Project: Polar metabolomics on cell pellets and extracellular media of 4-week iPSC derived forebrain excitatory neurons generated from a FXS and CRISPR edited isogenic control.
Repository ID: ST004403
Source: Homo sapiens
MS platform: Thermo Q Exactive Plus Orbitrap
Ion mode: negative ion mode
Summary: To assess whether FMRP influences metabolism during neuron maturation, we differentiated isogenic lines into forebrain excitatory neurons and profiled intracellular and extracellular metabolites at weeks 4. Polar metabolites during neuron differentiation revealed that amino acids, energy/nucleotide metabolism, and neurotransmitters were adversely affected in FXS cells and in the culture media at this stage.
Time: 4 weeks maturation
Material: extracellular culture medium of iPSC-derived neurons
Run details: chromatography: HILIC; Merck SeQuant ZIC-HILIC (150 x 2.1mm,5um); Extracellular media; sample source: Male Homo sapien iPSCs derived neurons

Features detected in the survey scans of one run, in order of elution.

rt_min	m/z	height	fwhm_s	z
1.30	217.109	1.0e5	9	-
1.30	226.092	1.0e5	4	-
1.32	75.007	7.7e5	68	-
1.32	76.003	7.2e5	13	-
1.32	200.094	6.8e5	43	-
1.32	138.030	6.7e5	43	-
1.32	117.020	6.2e5	10	-
1.32	188.057	5.9e5	43	-
1.32	76.987	5.0e5	16	-
1.32	113.034	4.6e5	49	-
1.32	178.061	4.5e5	45	-
1.32	151.050	4.4e5	49	-
1.32	115.014	3.8e5	9	-
1.32	149.035	2.6e5	45	-
1.32	144.019	2.6e5	43	-
1.32	170.046	2.6e5	43	-
1.32	100.003	2.5e5	49	-
1.32	109.003	2.5e5	9	-
1.32	149.054	2.5e5	45	-
1.32	232.084	2.4e5	9	-
1.32	84.019	2.4e5	9	-
1.32	146.046	2.4e5	45	-
1.32	137.071	2.3e5	45	-
1.32	174.041	2.3e5	43	-
1.32	126.030	2.2e5	9	-
1.32	180.041	1.9e5	22	-
1.32	220.084	1.9e5	9	-
1.32	264.101	1.8e5	10	-
1.32	226.110	1.8e5	14	-
1.32	92.013	1.7e5	43	-
1.32	192.088	1.7e5	7	-
1.32	132.029	1.6e5	6	-
1.32	182.056	1.6e5	9	-
1.32	188.082	1.5e5	43	-
1.32	190.081	1.5e5	30	-
1.32	164.057	1.4e5	25	-
1.32	141.020	1.4e5	20	-
1.32	281.116	1.4e5	8	-
1.32	215.057	1.3e5	7	-
1.32	137.058	1.3e5	16	-
1.32	204.052	1.3e5	19	-
1.32	176.065	1.2e5	19	-
1.32	208.062	1.2e5	9	-
1.32	245.116	1.2e5	4	-
1.32	96.032	1.2e5	6	-
1.32	160.087	1.1e5	10	-
1.32	205.109	1.1e5	10	-
1.32	163.050	1.1e5	36	-
1.32	280.132	1.1e5	9	-
1.32	188.046	1.0e5	14	-
1.32	148.014	1.0e5	9	-
1.32	283.132	9.8e4	4	-
1.35	80.964	6.9e5	72	-
1.35	191.057	5.1e5	43	-
1.35	106.044	2.0e5	13	-
1.35	178.073	1.7e5	43	-
1.35	223.028	1.4e5	4	-
1.35	181.072	1.2e5	9	-
1.35	129.030	1.1e5	14	-
1.39	121.028	3.1e5	10	-
1.44	234.100	1.2e5	6	-
1.44	258.100	1.1e5	29	-
1.44	227.093	1.0e5	37	-
1.47	115.050	4.2e5	48	-
1.47	121.028	2.7e5	6	-
1.47	132.029	1.8e5	4	-
1.47	139.014	1.6e5	32	-
1.47	175.025	1.5e5	42	-
1.47	134.059	1.5e5	10	-
1.47	85.039	1.5e5	46	-
1.47	96.032	1.4e5	4	-
1.47	112.003	1.3e5	14	-
1.47	171.030	1.2e5	19	-
1.47	105.032	1.2e5	7	-
1.47	167.045	1.1e5	22	-
1.47	120.032	1.0e5	7	-
1.49	146.024	1.2e5	20	-
1.49	154.946	1.1e5	22	-
1.49	163.025	1.1e5	7	-
1.49	163.070	1.0e5	12	-
1.54	249.089	1.8e5	12	1
1.54	123.038	1.4e5	45	-
1.54	144.043	1.4e5	13	-
1.54	201.041	1.3e5	23	-
1.54	235.074	1.2e5	4	-
1.54	211.081	1.0e5	9	-
1.59	121.028	3.4e5	6	-
1.64	80.010	1.0e5	17	-
1.64	221.068	1.0e5	23	-
1.66	168.077	1.6e5	46	-
1.68	243.100	3.4e5	43	-
1.68	201.089	3.1e5	43	-
1.68	106.048	2.8e5	13	-
1.68	252.100	2.3e5	43	-
1.68	269.116	2.2e5	31	-
1.68	151.070	1.9e5	43	-
1.68	164.057	1.8e5	20	-
1.68	215.068	1.6e5	20	-
1.68	240.100	1.4e5	35	-
1.68	238.085	1.3e5	31	-
1.68	162.041	1.3e5	6	-
1.68	244.120	1.2e5	32	-
1.68	148.014	1.2e5	19	-
1.68	93.019	1.1e5	25	-
1.68	163.025	1.1e5	6	-
1.71	100.998	5.6e5	25	-
1.73	160.051	9.2e5	43	-
1.73	137.035	9.1e5	37	-
1.73	116.024	8.8e5	43	-
1.73	119.024	8.3e5	45	-
1.73	184.062	8.3e5	43	-
1.73	225.089	8.3e5	22	-
1.73	134.071	8.2e5	33	-
1.73	210.078	8.1e5	43	-
1.73	190.073	8.0e5	43	-
1.73	158.046	7.9e5	43	-
1.73	183.067	7.8e5	43	-
1.73	161.082	7.8e5	45	-
1.73	214.073	7.8e5	43	-
1.73	216.089	7.7e5	43	-
1.73	119.060	7.3e5	45	-
1.73	164.046	7.2e5	43	-
1.73	123.019	7.1e5	43	-
1.73	196.062	6.8e5	42	-
1.73	152.046	6.7e5	43	-
1.73	201.078	6.6e5	43	-
1.73	120.019	6.3e5	43	-
1.73	89.013	6.2e5	43	-
1.73	158.071	6.1e5	35	-
1.73	174.078	5.9e5	45	-
1.73	212.094	5.9e5	43	-
1.73	156.056	5.8e5	43	-
1.73	162.078	5.7e5	43	-
1.73	228.089	5.7e5	22	-
1.73	174.066	5.7e5	43	-
1.73	135.067	5.5e5	45	-
1.73	203.093	5.3e5	45	-
1.73	237.089	5.3e5	7	-
1.73	160.062	5.3e5	43	-
1.73	147.030	5.2e5	43	-
1.73	155.035	5.1e5	43	-
1.73	159.030	5.0e5	43	-
1.73	142.040	4.9e5	45	-
1.73	200.057	4.8e5	45	-
1.73	143.035	4.6e5	22	-
1.73	211.073	4.5e5	43	-
1.73	205.073	4.3e5	43	-
1.73	239.105	4.3e5	22	-
1.73	188.093	4.1e5	43	-
1.73	158.035	4.1e5	45	-
1.73	230.105	4.1e5	10	-
1.73	169.051	4.1e5	45	-
1.73	177.041	3.9e5	33	-
1.73	110.024	3.9e5	53	-
1.73	182.046	3.7e5	42	-
1.73	176.082	3.7e5	43	-
1.73	203.057	3.6e5	35	-
1.73	199.062	3.6e5	43	-
1.73	162.030	3.6e5	43	-
1.73	226.073	3.5e5	10	-
1.73	122.071	3.5e5	45	-
1.73	79.029	3.5e5	36	-
1.73	255.100	3.5e5	32	-
1.73	224.094	3.4e5	32	-
1.73	193.072	3.4e5	43	-
1.73	176.057	3.4e5	45	-
1.73	185.046	3.3e5	43	-
1.73	257.116	3.1e5	10	-
1.73	227.105	3.0e5	7	-
1.73	154.061	3.0e5	43	-
1.73	218.068	2.9e5	33	-
1.73	223.074	2.9e5	23	-
1.73	117.045	2.8e5	45	-
1.73	218.104	2.7e5	35	-
1.73	197.083	2.7e5	43	-
1.73	180.077	2.7e5	43	-
1.73	240.089	2.6e5	10	-
1.73	119.035	2.6e5	33	-
1.73	172.051	2.6e5	43	-
1.73	251.105	2.6e5	10	-
1.73	108.032	2.5e5	14	-
1.73	187.073	2.5e5	35	-
1.73	213.078	2.5e5	43	-
1.73	149.082	2.5e5	45	-
1.73	230.068	2.4e5	10	-
1.73	217.073	2.4e5	43	-
1.73	190.062	2.3e5	45	-
1.73	189.041	2.2e5	43	-
1.73	123.066	2.2e5	45	-
1.73	267.100	2.2e5	10	-
1.73	207.088	2.1e5	43	-
1.73	187.098	2.1e5	33	-
1.73	212.057	2.1e5	48	-
1.73	167.057	2.1e5	50	-
1.73	181.051	2.1e5	22	-
1.73	124.014	1.9e5	43	-
1.73	155.045	1.9e5	46	-
1.73	192.077	1.9e5	43	-
1.73	282.111	1.9e5	12	-
1.73	231.100	1.9e5	7	-
1.73	217.084	1.8e5	40	-
1.73	141.020	1.8e5	19	-
1.73	149.071	1.8e5	43	-
1.73	222.078	1.8e5	13	-
1.73	278.116	1.7e5	18	-
1.73	246.100	1.7e5	10	-
1.73	103.029	1.7e5	25	-
1.73	199.098	1.7e5	39	-
1.73	215.057	1.6e5	32	-
1.73	215.105	1.6e5	23	-
1.73	197.058	1.6e5	43	-
1.73	206.068	1.6e5	19	-
1.73	127.014	1.6e5	20	-
1.73	170.072	1.6e5	45	-
1.73	259.095	1.6e5	13	-
1.73	268.096	1.5e5	6	-
1.73	139.061	1.5e5	45	-
1.73	296.127	1.5e5	16	-
1.73	239.069	1.5e5	22	-
1.73	110.071	1.4e5	38	-
1.73	216.052	1.4e5	22	-
1.73	254.105	1.4e5	8	-
1.73	160.087	1.4e5	14	-
1.73	178.098	1.4e5	14	-
1.73	263.105	1.3e5	4	-
1.73	182.056	1.3e5	22	-
1.73	250.085	1.3e5	7	-
1.73	201.041	1.3e5	19	-
1.73	208.062	1.3e5	10	-
1.73	205.109	1.3e5	14	-
1.73	270.111	1.3e5	26	-
1.73	294.111	1.2e5	42	-
1.73	245.079	1.2e5	9	-
1.73	224.057	1.2e5	7	-
1.73	242.068	1.2e5	7	-
1.73	229.073	1.2e5	13	-
1.73	283.095	1.2e5	6	-
1.73	280.096	1.1e5	33	-
1.73	167.045	1.1e5	20	-
1.73	308.127	1.1e5	7	-
1.73	156.031	1.1e5	7	-
1.76	229.084	3.2e5	22	-
1.76	115.029	2.9e5	43	-
1.76	95.060	2.8e5	53	-
1.76	123.030	2.4e5	48	-
1.76	126.019	2.2e5	49	-
1.76	96.032	2.1e5	9	-
1.76	179.093	2.0e5	13	-
1.80	113.023	1.3e5	12	-
1.80	194.905	1.2e5	9	-
1.88	74.023	8.0e5	53	-
1.88	73.016	5.9e5	27	-
1.88	92.032	3.3e5	45	-
1.88	97.003	3.3e5	48	-
1.88	119.048	2.4e5	22	-
1.88	141.066	2.1e5	46	-
1.88	72.992	2.0e5	49	-
1.88	195.067	1.7e5	10	-
1.88	112.003	1.4e5	26	-
1.88	271.095	1.4e5	7	-
1.88	83.032	1.3e5	10	-
1.88	190.081	1.3e5	7	-
1.88	226.084	1.3e5	7	-
1.88	207.052	1.2e5	10	-
1.88	199.081	1.1e5	9	-
1.88	257.079	1.1e5	7	-
1.88	144.043	1.0e5	6	-
1.88	221.068	9.7e4	10	-
1.90	96.055	8.6e5	45	-
1.90	117.020	6.8e5	33	-
1.90	165.077	6.8e5	45	-
1.90	135.055	6.6e5	48	-
1.90	96.008	6.6e5	50	-
1.90	135.030	5.7e5	43	-
1.90	164.082	5.2e5	48	-
1.90	191.093	4.5e5	45	-
1.90	135.019	4.0e5	43	-
1.90	179.057	3.8e5	43	-
1.90	153.030	2.9e5	43	-
1.90	242.105	2.5e5	10	1
1.90	136.014	2.5e5	43	-
1.90	106.036	2.5e5	19	-
1.90	147.055	2.4e5	43	-
1.90	219.088	2.3e5	9	-
1.90	215.093	2.2e5	43	-
1.90	96.044	2.0e5	45	-
1.90	121.003	2.0e5	20	-
1.90	153.066	1.8e5	35	-
1.90	164.065	1.8e5	9	-
1.90	189.089	1.6e5	43	-
1.90	194.056	1.6e5	35	-
1.90	192.088	1.5e5	9	-
1.90	129.045	1.5e5	6	-
1.90	253.121	1.4e5	10	-
1.90	241.121	1.3e5	6	-
1.90	279.164	1.3e5	9	-
1.90	103.029	1.2e5	7	-
1.90	256.084	1.2e5	7	-
1.90	174.030	1.1e5	6	-
1.90	154.025	1.1e5	9	-
1.90	166.025	9.9e4	7	-
1.90	297.153	7.6e5	10	-
1.90	253.084	2.0e5	10	-
1.92	111.019	8.5e5	43	-
1.92	94.003	8.3e5	7	-
1.92	134.071	8.1e5	13	-
1.92	150.030	7.1e5	45	-
1.92	185.083	6.9e5	45	-
1.92	100.039	5.7e5	49	-
1.92	139.050	5.6e5	49	-
1.92	132.019	5.5e5	43	-
1.92	166.061	5.1e5	46	-
1.92	151.061	4.9e5	43	-
1.92	127.050	4.8e5	48	-
1.92	98.035	4.7e5	45	-
1.92	104.024	4.5e5	35	-
1.92	112.039	4.2e5	50	-
1.92	84.027	4.0e5	48	-
1.92	140.046	4.0e5	49	-
1.92	137.046	3.5e5	43	-
1.92	94.040	3.3e5	43	-
1.92	241.084	2.9e5	12	-
1.92	93.044	2.7e5	43	-
1.92	116.034	2.6e5	49	-
1.92	125.071	2.4e5	45	-
1.92	152.082	2.0e5	45	-
1.92	214.109	2.0e5	43	-
1.92	141.030	1.9e5	48	-
1.92	72.008	1.9e5	46	-
1.92	137.054	1.9e5	9	-
1.92	106.043	1.9e5	7	-
1.92	85.003	1.9e5	9	-
1.92	168.041	1.8e5	10	-
1.92	187.081	1.8e5	10	-
1.92	244.084	1.7e5	10	-
1.92	266.116	1.7e5	42	-
1.92	227.068	1.7e5	10	-
1.92	84.044	1.7e5	45	-
1.92	309.174	1.5e5	8	1
1.92	139.014	1.4e5	7	-
1.92	112.998	1.4e5	25	-
1.92	181.072	1.3e5	9	-
1.92	231.089	1.2e5	17	-
1.92	147.075	1.1e5	9	-
1.92	217.109	1.1e5	20	-
1.95	239.060	8.1e5	13	-
1.95	223.028	4.9e5	11	-
1.95	149.009	1.4e5	11	-
1.95	146.024	1.2e5	20	-
1.97	251.202	7.2e5	7	1
1.97	253.217	6.6e5	9	1
1.97	87.044	4.1e5	62	-
1.97	313.079	3.9e5	10	-
1.97	248.080	3.1e5	13	2
1.97	133.065	1.2e5	9	-
1.97	166.040	1.2e5	6	-
1.97	298.157	1.1e5	11	-
1.97	240.059	1.1e5	11	-
1.98	249.186	2.8e5	10	-
2.00	299.259	2.9e5	7	1
2.00	449.152	1.2e5	11	1
2.00	252.073	1.8e5	6	-
2.00	297.047	1.7e5	14	-
2.02	374.245	6.0e5	8	1
2.02	236.096	4.0e5	5	1
2.02	213.186	2.2e5	13	-
2.02	223.170	1.4e5	7	-
2.02	353.049	1.1e5	7	-
2.02	91.039	1.0e5	19	-
2.02	225.186	4.6e5	11	1
2.02	269.212	1.6e5	10	-
2.04	199.170	7.2e5	11	-
2.04	89.023	7.0e5	24	-
2.04	117.019	3.5e5	6	-
2.05	568.056	1.6e5	5	-
2.05	271.228	1.1e5	7	-
2.07	185.154	2.9e5	14	-
2.07	468.465	2.8e5	3	-
2.07	103.039	1.1e5	10	-
2.07	269.140	3.1e5	8	-
2.09	468.203	6.3e5	7	-
2.09	265.108	3.0e5	9	-
2.09	115.058	1.2e5	9	-
2.11	87.043	8.5e5	6	-
2.11	171.138	7.7e5	11	-
2.11	104.254	3.7e5	6	-
2.11	121.028	3.7e5	30	-
2.11	78.955	3.7e5	11	-
2.11	211.133	1.8e5	10	-
2.11	236.078	1.3e5	7	-
2.12	500.117	6.3e5	4	-
2.12	469.458	2.0e5	7	-
2.14	467.796	6.0e5	3	-
2.14	87.042	5.4e5	7	-
2.14	87.041	5.1e5	6	-
2.14	552.113	4.7e5	19	-
2.14	117.284	3.2e5	8	-
2.14	104.141	2.8e5	10	-
2.14	209.154	1.6e5	7	-
2.14	263.033	1.5e5	10	-
